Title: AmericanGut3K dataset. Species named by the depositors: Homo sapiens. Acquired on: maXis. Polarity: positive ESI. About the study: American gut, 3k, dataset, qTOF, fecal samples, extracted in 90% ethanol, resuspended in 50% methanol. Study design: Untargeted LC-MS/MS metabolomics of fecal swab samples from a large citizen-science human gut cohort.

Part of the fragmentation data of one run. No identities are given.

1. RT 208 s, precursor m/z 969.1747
659.1014=100 / 355.0453=51 / 385.0467=34 / 367.0416=32 / 311.0775=27 / 660.0980=23 / 333.0586=17 / 661.1019=16 / 349.0289=13 / 369.0356=9 / 350.0249=7 / 356.0457=6 / 665.1136=6 / 513.0952=5 / 334.0052=5 / 678.1185=5 / 322.1378=5

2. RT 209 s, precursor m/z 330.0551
330.0506=100 / 156.0084=31 / 230.0472=17 / 311.0905=15 / 108.0430=14 / 156.0781=14 / 194.0237=13 / 143.0404=12 / 149.1386=12 / 234.1737=12 / 207.0599=12 / 324.0106=11 / 157.0797=10 / 271.0524=10 / 234.0296=9 / 115.9613=9 / 244.9622=9 / 230.0768=8 / 246.1097=8 / 287.1132=7 / 309.0724=7 / 129.0574=7 / 140.0151=7 / 170.9891=7 / 245.1090=7 / 143.0613=6 / 218.1179=6 / 250.0540=6

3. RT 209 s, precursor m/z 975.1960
355.0458=100 / 333.0638=17 / 356.0492=17 / 665.1174=15 / 666.1130=11 / 699.0718=6 / 311.0831=6 / 368.8882=5 / 727.5675=5 / 718.4393=5 / 761.9982=4 / 357.0437=4

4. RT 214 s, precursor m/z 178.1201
178.1221=100 / 136.9323=11 / 119.0436=6 / 143.9979=4 / 142.9655=4 / 154.9491=4 / 157.0648=4 / 153.9381=3 / 155.9732=3

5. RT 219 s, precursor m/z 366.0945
366.0940=100 / 117.0892=14 / 327.3046=14 / 262.9087=11 / 206.8816=11 / 284.0566=11 / 130.9984=10 / 341.2307=10 / 313.9369=9 / 113.0613=8 / 301.0192=8 / 337.1918=8 / 125.0227=8 / 253.0801=8 / 220.8186=8 / 277.9935=8 / 278.0753=8 / 302.8542=8 / 312.9777=8 / 344.8377=8 / 249.1834=7 / 263.0149=7 / 254.8991=6 / 359.2460=6

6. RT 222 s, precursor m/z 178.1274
119.0504=100 / 164.0496=60 / 154.9286=57 / 141.0242=50 / 136.9205=45 / 127.0919=31 / 141.0689=31 / 166.9485=31 / 172.9456=31

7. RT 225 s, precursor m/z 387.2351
387.2317=100 / 187.1375=13 / 286.0918=13 / 385.0177=13 / 319.0011=11 / 223.9447=11 / 243.0241=10 / 332.9991=9 / 344.9386=9 / 366.9760=9 / 322.8958=9 / 278.9861=8 / 161.1293=7 / 248.0866=7 / 371.1950=7 / 144.9935=7 / 288.0313=7 / 345.9922=7

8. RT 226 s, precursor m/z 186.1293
163.1134=100 / 127.0924=21 / 145.1020=14 / 162.0063=9 / 172.9769=9 / 128.9574=8 / 117.9408=7 / 147.9914=7 / 75.0280=6 / 79.0185=6 / 99.0626=6 / 129.9728=6 / 101.9873=5 / 128.0999=5 / 143.9218=5 / 151.1143=5 / 127.0677=5 / 128.0830=5 / 186.1272=5 / 145.9346=4 / 164.1227=4

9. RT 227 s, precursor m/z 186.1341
163.1143=100 / 145.1049=51 / 181.1266=43 / 127.0944=39 / 164.1123=13 / 143.0922=13 / 99.0627=11 / 116.9872=11 / 168.9205=10 / 83.0875=10 / 139.9845=10 / 161.9858=10 / 84.9613=9 / 115.0570=9 / 161.9680=8 / 103.0564=8 / 157.0969=7 / 77.0061=7 / 89.0431=7 / 107.0545=7 / 107.0844=7 / 162.9728=7 / 127.0742=6 / 163.9587=6 / 136.9543=5 / 181.9517=5

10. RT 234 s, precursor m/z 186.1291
163.1157=100 / 145.1048=68 / 186.1316=41 / 127.0959=30 / 164.1149=14 / 159.9666=11 / 156.9945=9 / 127.9768=9 / 146.1092=9 / 115.0562=9 / 141.9577=8 / 145.9253=7 / 135.0784=7 / 96.0210=6 / 143.9518=6 / 89.0445=6 / 99.0631=6 / 111.1173=6 / 145.9410=6 / 162.9985=5 / 119.9739=5 / 124.0887=5 / 90.9490=5 / 128.0970=5 / 181.1187=5 / 89.9376=4

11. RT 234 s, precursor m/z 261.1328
261.1324=100 / 158.0555=11 / 177.0288=10 / 259.1174=10 / 117.0682=10 / 208.9348=9 / 240.9337=9 / 205.9437=8 / 254.9414=8 / 126.9700=8 / 219.0540=7 / 138.0040=7 / 254.8394=7 / 234.8874=6 / 225.0702=6 / 160.9223=5

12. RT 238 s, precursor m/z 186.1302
163.1136=100 / 145.1034=41 / 127.0955=28 / 186.1276=26 / 181.1233=11 / 99.0619=10 / 129.9571=7 / 89.0410=7 / 116.0054=6 / 79.0279=6 / 80.0211=6 / 146.1034=5 / 169.1242=5 / 77.0063=5 / 164.1179=5 / 75.0251=5 / 97.0287=4 / 107.0528=4 / 159.0053=4 / 174.9484=4

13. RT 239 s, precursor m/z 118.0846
118.0859=100 / 85.0189=16 / 85.0741=5

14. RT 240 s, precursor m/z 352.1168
352.1132=100 / 334.1057=22 / 273.7270=11 / 313.0115=9 / 293.1746=9 / 198.8505=9 / 325.9174=8 / 317.3909=8 / 199.0800=7 / 289.9428=7 / 291.9705=7 / 199.2022=7 / 181.9884=7 / 270.9867=7 / 168.9846=6 / 220.8858=6 / 321.1046=6 / 144.9597=6 / 212.9067=6 / 224.1902=6 / 308.8986=6 / 329.0453=5 / 191.9516=5 / 202.9079=5

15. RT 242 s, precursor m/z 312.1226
312.1252=100 / 284.0991=18 / 223.1213=12 / 212.0698=11 / 240.1030=10 / 239.9174=8 / 287.8445=8 / 310.1909=8 / 198.0868=7 / 183.0319=7 / 108.0442=7 / 156.0787=7 / 238.0897=6 / 241.0942=6 / 182.0554=6 / 210.0835=6 / 289.9187=6 / 239.0835=5 / 256.0558=5 / 129.0693=5 / 228.8952=5 / 183.0744=4 / 184.0726=4 / 213.0674=4 / 285.0948=4

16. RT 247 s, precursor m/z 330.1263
284.0930=100 / 282.0752=81 / 286.0957=18 / 285.0939=14 / 302.1082=12 / 144.0854=9 / 328.1207=9 / 284.8589=9 / 204.8717=8 / 266.0222=8 / 122.9661=7 / 128.0653=7 / 221.9235=6 / 241.0768=6 / 226.0849=6 / 258.0660=6 / 198.0949=6 / 200.1108=6 / 246.8643=6 / 300.0904=6 / 315.9879=6 / 240.9222=5 / 184.0763=5 / 312.1063=5 / 83.0480=5 / 186.0864=5

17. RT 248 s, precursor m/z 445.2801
445.2766=100 / 238.8601=10 / 106.0482=9 / 328.9244=9 / 117.0904=8 / 196.8802=8 / 303.1079=7 / 443.0187=7 / 254.9907=7 / 278.2226=7 / 373.6812=7 / 443.3239=7 / 383.0448=7 / 139.1158=6 / 236.9599=6 / 265.9494=6 / 284.8622=6 / 348.0737=6 / 255.0580=5 / 387.1448=5

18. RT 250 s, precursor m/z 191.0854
191.0866=100 / 165.0620=20 / 105.9618=11 / 189.0709=9 / 187.0527=5 / 177.9137=5

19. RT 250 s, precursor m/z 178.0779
178.0778=100 / 119.0526=56 / 152.0613=31 / 140.9981=23 / 77.9570=21 / 159.0775=18 / 166.9412=17 / 105.0718=16 / 98.9993=15 / 154.9464=14

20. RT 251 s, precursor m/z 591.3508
278.1895=100 / 279.1936=26 / 233.1304=15 / 191.0871=15 / 205.1047=5 / 218.1073=4

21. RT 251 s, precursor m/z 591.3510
278.1905=100 / 279.1949=20 / 233.1322=17

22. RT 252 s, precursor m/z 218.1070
218.1078=100 / 202.0762=87 / 172.0305=32 / 201.0735=25 / 150.9530=25 / 195.9690=22 / 201.8878=20 / 88.9520=19 / 191.1261=18 / 203.0824=18

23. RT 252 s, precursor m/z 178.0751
136.9325=100 / 91.0555=73 / 119.0469=63 / 133.0675=57 / 123.9772=48 / 155.9325=33

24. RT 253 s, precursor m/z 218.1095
218.1091=100 / 202.0788=30 / 203.0842=23 / 196.9394=15 / 80.9394=13 / 154.9396=11 / 190.9857=9 / 198.9526=8 / 213.9771=8

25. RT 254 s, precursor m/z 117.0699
117.0670=100 / 115.0513=57 / 89.0108=49 / 94.3850=49

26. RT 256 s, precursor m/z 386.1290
386.1306=100 / 229.1061=34 / 231.1350=11 / 230.1106=10 / 384.3304=9 / 203.1051=9 / 117.0905=8 / 351.0217=8 / 199.0836=7 / 153.0739=7 / 302.0078=7 / 158.9997=7 / 343.0337=7 / 155.0892=6 / 156.0076=6 / 337.9425=6 / 351.9519=6 / 277.1975=6 / 173.0210=6 / 300.7895=5 / 231.1060=5 / 232.1243=5 / 361.0919=4

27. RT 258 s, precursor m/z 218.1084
218.1079=100 / 203.0866=20 / 202.0739=14 / 123.0249=12 / 211.1361=9 / 199.1348=7 / 118.9209=7 / 204.0832=7 / 130.9268=7 / 195.9690=7 / 194.9820=7 / 161.0947=5

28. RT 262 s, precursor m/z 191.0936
165.0723=100 / 189.0734=99 / 132.8864=27 / 167.9762=26 / 162.0575=25 / 115.0565=23 / 152.0532=19

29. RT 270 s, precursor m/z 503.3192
503.3239=100 / 261.2537=12 / 501.7635=11 / 319.8945=11 / 469.8282=9 / 433.2097=8 / 337.8254=8 / 288.8907=8 / 201.0302=7 / 301.0706=7 / 396.7725=7 / 247.0841=7 / 480.9483=7 / 79.0207=6 / 257.1142=6 / 441.1951=6 / 477.1386=6 / 229.0301=6 / 441.1376=6 / 97.0306=5 / 431.2348=5

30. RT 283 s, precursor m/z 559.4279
117.0899=100 / 541.3882=99 / 466.6774=40 / 413.9988=39 / 253.0233=34 / 154.9893=33 / 512.0052=31 / 114.0847=30 / 393.1589=29 / 222.8771=28 / 273.0752=28 / 486.0428=28 / 151.9742=27 / 233.1788=26 / 491.5353=25 / 493.8623=25 / 545.2334=25 / 336.8287=24 / 517.2632=22 / 296.9733=20 / 520.7774=18 / 559.4288=18 / 175.1252=16 / 291.2080=16
